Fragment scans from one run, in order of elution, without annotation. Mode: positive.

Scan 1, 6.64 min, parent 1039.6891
m/z=104.1080, I=943
m/z=184.0746, I=2197
m/z=502.3283, I=524
m/z=520.3392, I=10000
m/z=521.3428, I=2607
m/z=522.3445, I=432

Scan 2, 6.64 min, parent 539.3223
m/z=86.0966, I=304
m/z=104.1082, I=4277
m/z=146.9832, I=1897
m/z=184.0749, I=1155
m/z=216.9791, I=373
m/z=240.1021, I=533
m/z=319.1955, I=276
m/z=337.2052, I=923
m/z=337.2731, I=1960
m/z=473.1973, I=1138
m/z=483.2488, I=10000
m/z=484.2525, I=684
m/z=502.3299, I=1018
m/z=503.3303, I=329

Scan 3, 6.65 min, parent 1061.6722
m/z=104.1083, I=4663
m/z=184.0746, I=3235
m/z=483.2483, I=4114
m/z=484.2509, I=1108
m/z=502.3286, I=438
m/z=520.3400, I=7456
m/z=521.3428, I=1624
m/z=526.3289, I=288
m/z=534.3573, I=416
m/z=542.3214, I=10000
m/z=543.3249, I=2573
m/z=544.3385, I=6973
m/z=545.3439, I=1394
m/z=1061.6569, I=964

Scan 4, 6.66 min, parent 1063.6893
m/z=104.1081, I=3066
m/z=184.0743, I=5161
m/z=483.2465, I=1130
m/z=502.3313, I=598
m/z=520.3391, I=10000
m/z=521.3429, I=2854
m/z=522.3469, I=478
m/z=526.3323, I=458
m/z=542.3210, I=2402
m/z=543.3255, I=804
m/z=544.3395, I=9609
m/z=545.3429, I=2815
m/z=546.3467, I=480
m/z=1063.6747, I=1401

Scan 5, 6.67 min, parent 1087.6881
m/z=104.1079, I=2722
m/z=184.0750, I=3477
m/z=483.2486, I=1059
m/z=507.2487, I=1206
m/z=520.3401, I=1967
m/z=526.3293, I=590
m/z=542.3221, I=2048
m/z=543.3240, I=619
m/z=544.3393, I=10000
m/z=545.3427, I=3152
m/z=566.3220, I=1963
m/z=567.3250, I=735
m/z=568.3372, I=1492
m/z=1087.6741, I=1022

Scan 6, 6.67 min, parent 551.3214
m/z=104.1083, I=10000
m/z=105.1128, I=1109
m/z=184.0745, I=4500
m/z=216.9810, I=1960
m/z=240.1002, I=967
m/z=337.2069, I=1104
m/z=337.2758, I=1323
m/z=343.1942, I=2986
m/z=473.1974, I=2142
m/z=479.1896, I=1313
m/z=497.1985, I=1440
m/z=502.3281, I=1827
m/z=507.2481, I=1190
m/z=526.3293, I=1989

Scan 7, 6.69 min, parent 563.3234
m/z=104.1075, I=4697
m/z=146.9832, I=2092
m/z=184.0748, I=1909
m/z=203.1848, I=341
m/z=240.1049, I=537
m/z=343.1947, I=1262
m/z=361.2059, I=535
m/z=361.2754, I=330
m/z=383.2591, I=338
m/z=479.1826, I=444
m/z=497.1989, I=956
m/z=507.2463, I=10000
m/z=508.2539, I=725
m/z=526.3270, I=806

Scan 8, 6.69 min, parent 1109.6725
m/z=104.1092, I=6133
m/z=184.0745, I=1304
m/z=483.2442, I=685
m/z=507.2485, I=7300
m/z=508.2475, I=2112
m/z=531.2509, I=462
m/z=544.3415, I=2146
m/z=545.3463, I=402
m/z=566.2314, I=434
m/z=566.3221, I=10000
m/z=567.3247, I=2864
m/z=568.3315, I=2074
m/z=569.3320, I=497
m/z=590.3289, I=397

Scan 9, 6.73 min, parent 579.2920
m/z=115.0391, I=222
m/z=149.0228, I=414
m/z=230.9964, I=1190
m/z=249.0060, I=894
m/z=313.2737, I=302
m/z=341.0534, I=304
m/z=353.2656, I=10000
m/z=354.2694, I=2288
m/z=395.2780, I=619
m/z=446.2994, I=230
m/z=481.3193, I=228

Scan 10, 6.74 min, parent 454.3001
m/z=81.0731, I=614
m/z=109.1031, I=800
m/z=123.1210, I=704
m/z=173.1569, I=975
m/z=179.0697, I=523
m/z=239.2360, I=897
m/z=257.2486, I=2467
m/z=282.2837, I=1149
m/z=283.2890, I=854
m/z=313.2758, I=10000
m/z=314.2805, I=1829

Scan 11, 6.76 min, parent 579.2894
m/z=149.0229, I=290
m/z=150.0256, I=217
m/z=212.9831, I=533
m/z=230.9950, I=1440
m/z=249.0032, I=1227
m/z=341.0497, I=747
m/z=353.2666, I=10000
m/z=354.2700, I=1820
m/z=395.2767, I=410
m/z=445.2972, I=242
m/z=481.3124, I=218

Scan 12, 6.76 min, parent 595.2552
m/z=201.0080, I=670
m/z=219.0240, I=574
m/z=240.9700, I=657
m/z=264.9686, I=2496
m/z=282.9822, I=4414
m/z=300.9892, I=6006
m/z=313.2028, I=840
m/z=331.2158, I=2808
m/z=357.0162, I=657
m/z=369.2393, I=662
m/z=375.0246, I=822
m/z=387.2433, I=1151
m/z=535.2303, I=903
m/z=595.2463, I=10000

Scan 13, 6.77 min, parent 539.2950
m/z=109.0307, I=249
m/z=109.1024, I=221
m/z=110.0350, I=227
m/z=111.0474, I=403
m/z=127.0407, I=355
m/z=132.9982, I=440
m/z=148.9919, I=209
m/z=191.0018, I=525
m/z=209.0137, I=206
m/z=239.2373, I=723
m/z=313.2734, I=592
m/z=314.2760, I=238
m/z=537.3036, I=10000

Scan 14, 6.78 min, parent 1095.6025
m/z=111.0458, I=274
m/z=191.0035, I=401
m/z=209.0160, I=368
m/z=239.2386, I=2991
m/z=240.2393, I=428
m/z=257.2462, I=247
m/z=313.2766, I=1125
m/z=314.2784, I=264
m/z=537.3033, I=5088
m/z=538.3043, I=1416
m/z=539.2881, I=10000
m/z=540.2915, I=2362
m/z=541.2892, I=764

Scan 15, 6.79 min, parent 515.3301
m/z=107.0872, I=1655
m/z=109.1024, I=1838
m/z=121.1021, I=1981
m/z=123.1181, I=1672
m/z=131.0870, I=1459
m/z=133.1019, I=2141
m/z=135.1183, I=2491
m/z=145.1039, I=2164
m/z=147.1143, I=1791
m/z=173.1334, I=2527
m/z=184.0742, I=1892
m/z=243.2121, I=2266
m/z=261.2198, I=10000
m/z=262.2283, I=3257

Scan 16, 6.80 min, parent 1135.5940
m/z=104.1041, I=242
m/z=184.0750, I=580
m/z=230.9967, I=759
m/z=249.0062, I=353
m/z=341.0499, I=259
m/z=353.2661, I=8364
m/z=354.2671, I=1168
m/z=355.2708, I=250
m/z=395.2760, I=417
m/z=518.3222, I=391
m/z=561.2693, I=291
m/z=579.2803, I=10000
m/z=580.2841, I=2581
m/z=581.2765, I=673

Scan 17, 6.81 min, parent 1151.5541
m/z=104.1061, I=287
m/z=184.0767, I=1204
m/z=497.3438, I=310
m/z=518.3182, I=804
m/z=577.2347, I=327
m/z=595.1609, I=437
m/z=595.2440, I=10000
m/z=596.2496, I=2249
m/z=597.2465, I=815
m/z=598.2522, I=335
m/z=601.2339, I=305
m/z=613.2545, I=1222
m/z=614.2488, I=347
m/z=926.5179, I=305

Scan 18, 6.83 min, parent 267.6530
m/z=86.0965, I=1138
m/z=98.9861, I=1122
m/z=104.1075, I=2688
m/z=125.0009, I=2603
m/z=136.9328, I=1798
m/z=154.9449, I=795
m/z=172.9545, I=1093
m/z=180.9612, I=1048
m/z=181.0301, I=1754
m/z=184.0749, I=10000
m/z=190.9651, I=4402
m/z=198.9668, I=1947
m/z=216.9772, I=4326
m/z=240.1015, I=1198

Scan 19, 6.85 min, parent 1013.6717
m/z=104.1095, I=316
m/z=146.9837, I=817
m/z=184.0743, I=1829
m/z=198.0905, I=241
m/z=313.2714, I=266
m/z=459.2491, I=3567
m/z=460.2525, I=839
m/z=496.3364, I=621
m/z=518.3219, I=10000
m/z=519.3264, I=2130
m/z=520.3372, I=1149
m/z=521.3418, I=201

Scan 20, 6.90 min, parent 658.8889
m/z=126.1297, I=1541
m/z=161.1362, I=1339
m/z=239.2385, I=5166
m/z=240.2434, I=1777
m/z=255.2130, I=3145
m/z=257.2485, I=1304
m/z=311.0677, I=1420
m/z=313.2732, I=5981
m/z=314.2740, I=2729
m/z=416.3514, I=2776
m/z=417.3582, I=1327
m/z=602.0174, I=1638
m/z=622.0278, I=1547
m/z=658.8806, I=10000

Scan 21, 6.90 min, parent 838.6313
m/z=114.0930, I=607
m/z=126.1306, I=360
m/z=135.1170, I=226
m/z=147.1197, I=348
m/z=159.1237, I=172
m/z=161.1346, I=1004
m/z=175.1460, I=180
m/z=255.2113, I=1877
m/z=256.2148, I=330
m/z=261.2252, I=235
m/z=696.4835, I=181
m/z=820.6052, I=520
m/z=821.6057, I=275
m/z=838.6201, I=10000

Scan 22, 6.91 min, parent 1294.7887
m/z=145.0504, I=431
m/z=255.2139, I=939
m/z=256.2118, I=418
m/z=259.2060, I=403
m/z=261.2206, I=759
m/z=273.2233, I=359
m/z=398.3406, I=849
m/z=399.3375, I=754
m/z=405.2699, I=646
m/z=416.3503, I=2507
m/z=417.3537, I=526
m/z=677.3790, I=480
m/z=838.6314, I=482
m/z=1294.7744, I=10000

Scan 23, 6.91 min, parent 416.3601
m/z=119.0850, I=1971
m/z=126.1284, I=2740
m/z=133.1058, I=1850
m/z=147.1170, I=1718
m/z=161.1344, I=5190
m/z=173.1377, I=1418
m/z=199.1446, I=1466
m/z=255.2095, I=8916
m/z=261.2231, I=1490
m/z=273.2232, I=10000
m/z=313.2073, I=1682
m/z=331.2164, I=2511
m/z=398.3394, I=7477
m/z=399.3394, I=1827

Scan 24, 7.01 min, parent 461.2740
m/z=95.0862, I=1803
m/z=98.9846, I=2725
m/z=107.0846, I=1025
m/z=109.1005, I=861
m/z=110.1046, I=813
m/z=121.1015, I=806
m/z=127.0180, I=1592
m/z=135.1212, I=1195
m/z=137.0986, I=908
m/z=155.0143, I=2063
m/z=173.1376, I=984
m/z=201.0558, I=1292
m/z=335.2565, I=10000
m/z=336.2600, I=1700

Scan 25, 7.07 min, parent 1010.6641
m/z=104.1080, I=3921
m/z=459.2482, I=3948
m/z=460.2509, I=644
m/z=478.3305, I=219
m/z=496.3380, I=358
m/z=510.3575, I=560
m/z=515.3130, I=404
m/z=515.8151, I=253
m/z=518.3208, I=10000
m/z=519.3253, I=1687
m/z=762.9821, I=286
m/z=763.4838, I=341
m/z=926.5196, I=263

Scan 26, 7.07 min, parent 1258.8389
m/z=104.1081, I=10000
m/z=459.2477, I=1731
m/z=496.3402, I=1185
m/z=510.3562, I=2042
m/z=515.3129, I=1039
m/z=518.3216, I=8813
m/z=519.3249, I=1952
m/z=762.9795, I=1447
m/z=763.4811, I=1207
m/z=1010.6501, I=3398
m/z=1011.1502, I=3220
m/z=1011.6509, I=1775
m/z=1013.6542, I=2952
m/z=1014.6533, I=1201

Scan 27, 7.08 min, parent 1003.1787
m/z=104.1080, I=2729
m/z=184.0751, I=2620
m/z=459.2483, I=2094
m/z=460.2517, I=417
m/z=478.3275, I=685
m/z=496.3399, I=10000
m/z=497.3429, I=2671
m/z=498.3468, I=566
m/z=510.3513, I=390
m/z=518.3212, I=6514
m/z=519.3260, I=1680
m/z=520.3271, I=374
m/z=991.6722, I=997
m/z=992.6747, I=471

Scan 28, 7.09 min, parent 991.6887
m/z=104.1081, I=1035
m/z=184.0748, I=2252
m/z=478.3291, I=625
m/z=496.3398, I=10000
m/z=497.3430, I=2788
m/z=498.3456, I=416
m/z=991.6753, I=1669

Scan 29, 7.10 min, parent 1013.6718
m/z=104.1083, I=2859
m/z=459.2486, I=3430
m/z=460.2515, I=763
m/z=496.3398, I=384
m/z=510.3551, I=348
m/z=515.3118, I=275
m/z=518.3211, I=10000
m/z=519.3242, I=2510
m/z=520.3279, I=443
m/z=1011.1484, I=269

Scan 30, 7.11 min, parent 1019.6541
m/z=104.1084, I=4133
m/z=184.0748, I=4370
m/z=478.3289, I=1321
m/z=496.3384, I=10000
m/z=497.3423, I=3118
m/z=498.3502, I=509
m/z=510.3560, I=449
m/z=518.3223, I=587
m/z=519.3244, I=776
m/z=520.3246, I=483
m/z=550.2601, I=518
m/z=653.3562, I=511
m/z=673.2431, I=606
m/z=991.6748, I=540

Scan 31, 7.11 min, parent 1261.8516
m/z=104.1084, I=7075
m/z=459.2490, I=1902
m/z=496.3396, I=1373
m/z=510.3551, I=1256
m/z=518.3221, I=10000
m/z=519.3263, I=2219
m/z=520.3287, I=474
m/z=762.9802, I=492
m/z=1010.6554, I=594
m/z=1011.1524, I=964
m/z=1011.6483, I=562
m/z=1013.6553, I=2537
m/z=1014.6572, I=1353
m/z=1015.6639, I=486

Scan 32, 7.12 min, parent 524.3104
m/z=104.1079, I=2347
m/z=163.0157, I=526
m/z=184.0748, I=10000
m/z=185.0768, I=581
m/z=240.1006, I=804
m/z=256.0028, I=649
m/z=282.0116, I=579
m/z=300.0143, I=873
m/z=313.2727, I=611
m/z=478.3307, I=3167
m/z=479.3292, I=916
m/z=494.2404, I=988
m/z=496.2318, I=634
m/z=496.3400, I=966

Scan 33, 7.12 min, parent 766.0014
m/z=86.0982, I=874
m/z=104.1082, I=10000
m/z=105.1102, I=873
m/z=146.9819, I=536
m/z=184.0743, I=2048
m/z=313.2739, I=1506
m/z=459.2492, I=9873
m/z=460.2505, I=2524
m/z=478.3300, I=1636
m/z=479.3321, I=928
m/z=496.3377, I=669
m/z=515.3202, I=604
m/z=518.3201, I=6885
m/z=519.3265, I=2783

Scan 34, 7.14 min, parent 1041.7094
m/z=104.1077, I=2856
m/z=184.0753, I=4807
m/z=459.2484, I=459
m/z=460.2513, I=374
m/z=478.3329, I=1001
m/z=496.3405, I=10000
m/z=497.3427, I=2057
m/z=498.3483, I=413
m/z=518.3182, I=1504
m/z=528.3381, I=500
m/z=546.3557, I=7749
m/z=547.3648, I=2335
m/z=548.3661, I=504
m/z=568.3431, I=585

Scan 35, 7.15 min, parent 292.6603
m/z=86.0975, I=2367
m/z=104.1076, I=2428
m/z=112.9936, I=3262
m/z=124.9993, I=2893
m/z=131.0022, I=1085
m/z=136.9326, I=3418
m/z=149.0165, I=2394
m/z=162.9501, I=1562
m/z=172.9557, I=1869
m/z=184.0774, I=10000
m/z=190.9617, I=2639
m/z=198.9652, I=2496
m/z=216.9806, I=4563
m/z=228.9799, I=2456

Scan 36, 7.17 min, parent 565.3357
m/z=86.0966, I=498
m/z=95.0830, I=527
m/z=104.1077, I=1785
m/z=121.0948, I=513
m/z=146.9818, I=1493
m/z=184.0740, I=2593
m/z=264.0535, I=409
m/z=336.1245, I=394
m/z=363.2261, I=552
m/z=363.2882, I=1877
m/z=481.2034, I=419
m/z=509.2634, I=10000
m/z=510.2675, I=660
m/z=523.2386, I=508

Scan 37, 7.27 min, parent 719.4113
m/z=100.1161, I=2204
m/z=103.0419, I=2519
m/z=104.1016, I=2598
m/z=185.1257, I=2177
m/z=216.9884, I=2231
m/z=240.1005, I=2440
m/z=256.9199, I=2021
m/z=469.2053, I=5589
m/z=491.2594, I=10000
m/z=492.2614, I=3570
m/z=622.0604, I=2388

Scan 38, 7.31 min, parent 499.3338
m/z=93.0741, I=200
m/z=104.1078, I=1659
m/z=105.1143, I=212
m/z=125.0004, I=605
m/z=184.0744, I=10000
m/z=185.0781, I=1376
m/z=186.0796, I=354
m/z=313.2693, I=227
m/z=337.2776, I=328
m/z=496.3411, I=360

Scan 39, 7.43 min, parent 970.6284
m/z=104.1072, I=2820
m/z=105.1148, I=283
m/z=184.0741, I=4739
m/z=339.2911, I=383
m/z=485.2611, I=528
m/z=504.3488, I=670
m/z=522.3539, I=10000
m/z=523.2950, I=390
m/z=523.3596, I=3403
m/z=524.3641, I=618
m/z=544.3290, I=400
m/z=545.3562, I=400
m/z=547.3562, I=293
m/z=949.3806, I=283

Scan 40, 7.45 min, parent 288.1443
m/z=104.1085, I=2959
m/z=131.0065, I=1066
m/z=181.0322, I=1216
m/z=184.0761, I=10000
m/z=188.9243, I=2277
m/z=214.9393, I=5312
m/z=231.9281, I=2336
m/z=237.9953, I=1404
m/z=240.9557, I=1047
m/z=252.9596, I=1283
m/z=256.0067, I=5405
m/z=270.9679, I=1035
m/z=272.9908, I=1628
m/z=274.0079, I=2281

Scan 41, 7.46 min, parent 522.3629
m/z=86.0975, I=249
m/z=104.1082, I=1583
m/z=125.0010, I=544
m/z=184.0748, I=10000
m/z=185.0777, I=549
m/z=258.1112, I=242
m/z=339.2899, I=323
m/z=504.3452, I=324

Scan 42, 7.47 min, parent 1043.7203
m/z=104.1082, I=1048
m/z=184.0750, I=2333
m/z=504.3443, I=534
m/z=522.3549, I=10000
m/z=523.3580, I=2612
m/z=524.3598, I=445

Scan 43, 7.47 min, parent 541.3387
m/z=104.1081, I=4480
m/z=105.1134, I=283
m/z=146.9837, I=1787
m/z=184.0751, I=1011
m/z=216.9764, I=449
m/z=240.1007, I=336
m/z=339.2238, I=478
m/z=339.2889, I=2842
m/z=441.2327, I=304
m/z=475.2113, I=898
m/z=485.2628, I=10000
m/z=486.2660, I=575
m/z=504.3439, I=1298
m/z=505.3488, I=362

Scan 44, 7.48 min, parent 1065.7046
m/z=104.1081, I=3484
m/z=485.2645, I=4463
m/z=486.2686, I=1003
m/z=522.3541, I=301
m/z=544.3362, I=10000
m/z=545.3402, I=2607
m/z=546.3436, I=566

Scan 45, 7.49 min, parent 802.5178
m/z=86.1000, I=417
m/z=104.1075, I=10000
m/z=105.1116, I=1064
m/z=184.0741, I=1882
m/z=339.2903, I=707
m/z=485.2625, I=5054
m/z=486.2642, I=1113
m/z=504.3536, I=1292
m/z=505.3490, I=466
m/z=522.3585, I=1188
m/z=541.3398, I=444
m/z=544.3353, I=4312
m/z=545.3407, I=1173
m/z=560.3057, I=402

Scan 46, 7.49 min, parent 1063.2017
m/z=104.1091, I=3655
m/z=485.2630, I=4946
m/z=486.2661, I=660
m/z=522.3585, I=302
m/z=536.3688, I=296
m/z=544.3367, I=10000
m/z=545.3405, I=2090
m/z=546.3450, I=377

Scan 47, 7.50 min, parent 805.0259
m/z=104.1082, I=10000
m/z=105.1118, I=1703
m/z=146.9811, I=1089
m/z=184.0767, I=3132
m/z=339.2891, I=805
m/z=485.2630, I=9058
m/z=486.2720, I=1249
m/z=504.3476, I=841
m/z=505.3445, I=629
m/z=522.3558, I=588
m/z=541.3316, I=656
m/z=544.3365, I=6328
m/z=545.3434, I=2966
m/z=560.3141, I=547

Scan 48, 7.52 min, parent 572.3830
m/z=104.1097, I=903
m/z=184.0750, I=10000
m/z=185.0780, I=1233
m/z=216.9930, I=679
m/z=225.0454, I=534
m/z=253.2536, I=593
m/z=310.9886, I=626
m/z=327.2834, I=1522
m/z=335.1678, I=514
m/z=353.1793, I=521

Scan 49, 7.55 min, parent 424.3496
m/z=85.0309, I=8653
m/z=95.0869, I=4059
m/z=105.0710, I=2307
m/z=113.0008, I=8459
m/z=119.0857, I=2221
m/z=135.1163, I=3247
m/z=144.1014, I=10000
m/z=149.1286, I=2307
m/z=161.1368, I=2821
m/z=171.1181, I=2243
m/z=175.1517, I=3589
m/z=189.1637, I=2264
m/z=311.2647, I=5318
m/z=332.2183, I=2158

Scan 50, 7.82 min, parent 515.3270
m/z=104.1086, I=4778
m/z=146.9852, I=4557
m/z=184.0721, I=10000
m/z=185.0466, I=5167
m/z=186.0764, I=5502
m/z=203.0514, I=4611
m/z=237.0290, I=6388
m/z=238.9135, I=4279
m/z=267.0914, I=4889
m/z=291.1189, I=4668
m/z=353.2673, I=5057

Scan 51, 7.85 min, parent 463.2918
m/z=95.0866, I=1915
m/z=98.9844, I=1385
m/z=107.0859, I=622
m/z=109.1037, I=567
m/z=119.0863, I=553
m/z=127.0102, I=960
m/z=133.1035, I=910
m/z=155.0113, I=1422
m/z=175.1489, I=723
m/z=183.0437, I=1367
m/z=201.0570, I=905
m/z=245.2294, I=933
m/z=337.2735, I=10000
m/z=338.2761, I=2140

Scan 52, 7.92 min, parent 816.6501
m/z=85.0854, I=2756
m/z=104.1113, I=2903
m/z=161.1326, I=4251
m/z=184.0731, I=2610
m/z=227.1628, I=2375
m/z=255.2120, I=10000
m/z=401.2964, I=2874
m/z=437.3191, I=2317
m/z=554.5355, I=2259
m/z=622.0573, I=2317
m/z=674.5085, I=2580

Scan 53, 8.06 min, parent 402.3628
m/z=115.9649, I=1815
m/z=117.9636, I=975
m/z=118.9672, I=1324
m/z=133.9735, I=2230
m/z=135.9716, I=1125
m/z=148.9632, I=1470
m/z=247.9322, I=2065
m/z=269.9365, I=995
m/z=283.2632, I=10000
m/z=284.2693, I=1310
m/z=331.9556, I=930
m/z=333.9529, I=1070
m/z=373.9748, I=1080
m/z=375.9663, I=995

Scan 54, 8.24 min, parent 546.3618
m/z=95.0894, I=626
m/z=111.1212, I=645
m/z=146.9829, I=10000
m/z=184.0743, I=1321
m/z=240.1042, I=1655
m/z=267.2727, I=613
m/z=286.2797, I=834
m/z=294.8887, I=714
m/z=341.3035, I=7529
m/z=342.3138, I=2634
m/z=463.2145, I=587
m/z=487.2796, I=3379
m/z=488.2788, I=688
m/z=546.3541, I=897

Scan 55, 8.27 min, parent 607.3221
m/z=104.1061, I=630
m/z=146.9829, I=1425
m/z=149.0244, I=1117
m/z=231.0005, I=1617
m/z=240.1028, I=716
m/z=249.0053, I=1267
m/z=268.0032, I=2269
m/z=269.0070, I=1016
m/z=341.3018, I=1202
m/z=381.2954, I=10000
m/z=382.3032, I=2727
m/z=404.9942, I=723
m/z=488.2780, I=645
m/z=562.3332, I=637

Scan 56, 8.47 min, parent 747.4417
m/z=82.0754, I=2410
m/z=213.1452, I=2068
m/z=244.0513, I=2225
m/z=251.1273, I=2251
m/z=335.2650, I=2303
m/z=336.2652, I=2436
m/z=445.2692, I=2094
m/z=469.2027, I=8980
m/z=519.2910, I=10000
m/z=520.2910, I=2853
m/z=602.0172, I=2042
m/z=622.0536, I=2827
m/z=705.9923, I=2671

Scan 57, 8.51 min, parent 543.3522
m/z=104.1083, I=6792
m/z=146.9823, I=2178
m/z=184.0730, I=1185
m/z=216.9796, I=1077
m/z=228.9831, I=525
m/z=240.1018, I=671
m/z=341.3059, I=2008
m/z=342.3123, I=643
m/z=465.2327, I=455
m/z=487.1926, I=489
m/z=487.2772, I=10000
m/z=488.2783, I=844
m/z=506.3575, I=1494
m/z=507.3648, I=550

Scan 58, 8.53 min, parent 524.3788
m/z=86.0977, I=214
m/z=104.1080, I=1539
m/z=125.0010, I=499
m/z=184.0746, I=10000
m/z=185.0774, I=552
m/z=258.1107, I=248
m/z=341.3050, I=362
m/z=506.3598, I=362

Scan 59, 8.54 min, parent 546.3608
m/z=104.1083, I=3884
m/z=105.1130, I=238
m/z=146.9833, I=2178
m/z=184.0739, I=464
m/z=216.9818, I=243
m/z=240.1022, I=215
m/z=334.9602, I=212
m/z=341.3043, I=2455
m/z=342.3085, I=598
m/z=443.2535, I=324
m/z=487.2792, I=10000
m/z=488.2822, I=2448
m/z=489.2863, I=339
m/z=506.3611, I=445

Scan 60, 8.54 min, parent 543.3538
m/z=104.1081, I=4939
m/z=105.1117, I=290
m/z=146.9838, I=1595
m/z=184.0730, I=779
m/z=216.9789, I=822
m/z=240.1006, I=563
m/z=341.3056, I=3105
m/z=342.3083, I=318
m/z=443.2515, I=325
m/z=477.2262, I=338
m/z=487.2787, I=10000
m/z=488.2812, I=592
m/z=506.2918, I=364
m/z=506.3583, I=1234

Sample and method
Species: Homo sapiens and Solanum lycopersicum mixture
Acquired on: maXis
Study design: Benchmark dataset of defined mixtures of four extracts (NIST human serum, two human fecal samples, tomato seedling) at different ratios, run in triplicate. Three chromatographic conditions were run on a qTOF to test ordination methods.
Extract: 70/30 methanol/water, SPE Oasis HLB
Material: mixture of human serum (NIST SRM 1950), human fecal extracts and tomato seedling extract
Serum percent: 75
Dataset: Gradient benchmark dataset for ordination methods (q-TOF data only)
